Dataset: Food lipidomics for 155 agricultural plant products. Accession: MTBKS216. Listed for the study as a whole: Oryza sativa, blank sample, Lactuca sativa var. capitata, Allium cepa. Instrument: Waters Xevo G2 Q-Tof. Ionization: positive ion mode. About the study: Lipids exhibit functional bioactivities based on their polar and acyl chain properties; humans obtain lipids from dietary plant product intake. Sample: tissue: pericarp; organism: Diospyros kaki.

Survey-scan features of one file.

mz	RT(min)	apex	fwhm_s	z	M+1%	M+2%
1032.853	11.10	4.0e2	2	-	-	-
789.648	11.10	7.8e2	8	-	-	-
156.138	11.10	4.5e2	3	-	-	-
111.092	11.11	5.6e2	4	-	-	-
167.037	11.11	3.8e2	4	-	-	-
1000.833	11.11	3.2e2	2	-	-	-
1460.355	11.11	4.5e2	2	-	-	-
1032.828	11.11	3.9e2	2	-	-	-
149.025	11.12	5.7e2	8	-	-	-
1061.895	11.12	3.7e2	6	-	-	-
1459.379	11.12	3.6e2	4	-	-	-
1013.813	11.13	4.2e2	3	-	-	-
125.110	11.14	5.7e2	16	-	-	-
790.647	11.14	4.7e2	2	-	-	-
171.150	11.14	3.8e2	3	-	-	-
149.936	11.16	8.5e2	3	-	-	-
991.825	11.16	3.9e2	3	-	-	-
1005.843	11.17	3.4e2	2	-	-	-
301.217	11.17	5.6e2	5	-	-	-
773.610	11.17	4.5e2	1	-	-	-
1063.905	11.17	3.7e2	1	-	-	-
149.933	11.18	9.4e2	12	-	-	-
183.149	11.18	6.4e2	2	-	-	-
139.121	11.18	4.5e2	2	-	-	-
158.154	11.18	3.6e2	2	-	-	-
169.133	11.18	8.6e2	7	-	-	-
125.106	11.18	3.4e2	4	-	-	-
534.419	11.19	4.7e2	2	-	-	-
427.375	11.19	5.5e2	3	-	-	-
1001.813	11.19	3.7e2	1	-	-	-
1033.868	11.20	6.0e2	3	-	-	-
824.755	11.20	3.8e2	2	-	-	-
171.153	11.20	6.9e2	3	-	-	-
392.287	11.20	4.1e2	4	-	-	-
1061.918	11.20	4.0e2	2	-	-	-
1014.814	11.21	8.5e2	2	-	-	-
1040.840	11.21	4.0e2	2	-	-	-
207.161	11.21	3.7e2	3	-	-	-
149.927	11.21	4.9e2	2	-	-	-
764.633	11.21	4.3e2	4	-	-	-
167.039	11.21	3.7e2	2	-	-	-
114.094	11.21	4.7e2	7	-	-	-
301.214	11.22	4.6e2	2	-	-	-
534.412	11.22	8.1e2	1	-	-	-
1007.877	11.23	7.1e2	2	-	-	-
251.184	11.23	3.2e2	1	-	-	-
981.897	11.24	4.3e2	2	-	-	-
183.153	11.24	4.1e2	4	-	-	-
147.933	11.24	1.0e3	11	-	-	-
149.023	11.24	7.5e2	2	-	-	-
279.161	11.24	3.3e2	4	-	-	-
790.657	11.24	3.5e2	2	-	-	-
151.126	11.25	4.7e2	11	-	-	-
149.025	11.26	7.4e2	12	-	-	-
338.344	11.26	4.6e2	2	-	-	-
427.369	11.26	4.5e2	3	-	-	-
1015.830	11.26	1.0e3	3	-	-	-
981.914	11.26	5.9e2	3	-	-	-
167.037	11.26	4.9e2	4	-	-	-
190.960	11.27	7.5e2	13	-	-	-
279.166	11.27	6.5e2	2	-	-	-
1032.898	11.27	4.1e2	2	-	-	-
1021.942	11.27	3.2e2	2	-	-	-
128.113	11.28	4.8e2	1	-	-	-
171.154	11.28	4.7e2	2	-	-	-
1097.749	11.28	4.1e2	3	-	-	-
1095.768	11.29	3.2e2	4	1	76	-
1033.930	11.29	7.9e2	2	-	-	-
980.912	11.29	6.6e2	5	-	-	-
151.121	11.29	4.5e2	2	-	-	-
1049.950	11.30	5.1e2	2	-	-	-
1460.356	11.30	4.2e2	2	-	-	-
764.620	11.30	3.8e2	3	-	-	-
427.378	11.30	5.4e2	4	-	-	-
207.160	11.30	3.3e2	2	-	-	-
170.132	11.31	8.1e2	4	-	-	-
1049.931	11.31	7.0e2	4	-	-	-
188.959	11.31	7.7e2	12	-	-	-
128.110	11.31	6.3e2	2	-	-	-
1034.917	11.31	4.6e2	6	-	-	-
533.409	11.32	5.2e2	2	-	-	-
392.289	11.32	4.7e2	4	-	-	-
1076.929	11.32	4.2e2	1	-	-	-
129.102	11.33	4.6e2	2	-	-	-
1049.921	11.33	9.3e2	3	-	-	-
156.112	11.33	3.7e2	2	-	-	-
1032.915	11.34	4.5e2	3	-	-	-
125.112	11.34	3.3e2	2	-	-	-
1047.914	11.34	9.6e2	2	-	-	-
190.960	11.34	7.4e2	6	-	-	-
1033.901	11.34	3.3e2	3	-	-	-
1009.904	11.35	4.6e2	1	-	-	-
183.145	11.35	6.5e2	2	-	-	-
199.170	11.35	3.6e2	2	-	-	-
129.105	11.35	3.5e2	2	-	-	-
301.204	11.35	3.5e2	3	-	-	-
991.835	11.36	6.7e2	3	-	-	-
139.124	11.36	4.3e2	8	-	-	-
1032.868	11.36	3.6e2	3	-	-	-
427.374	11.37	3.7e2	2	-	-	-
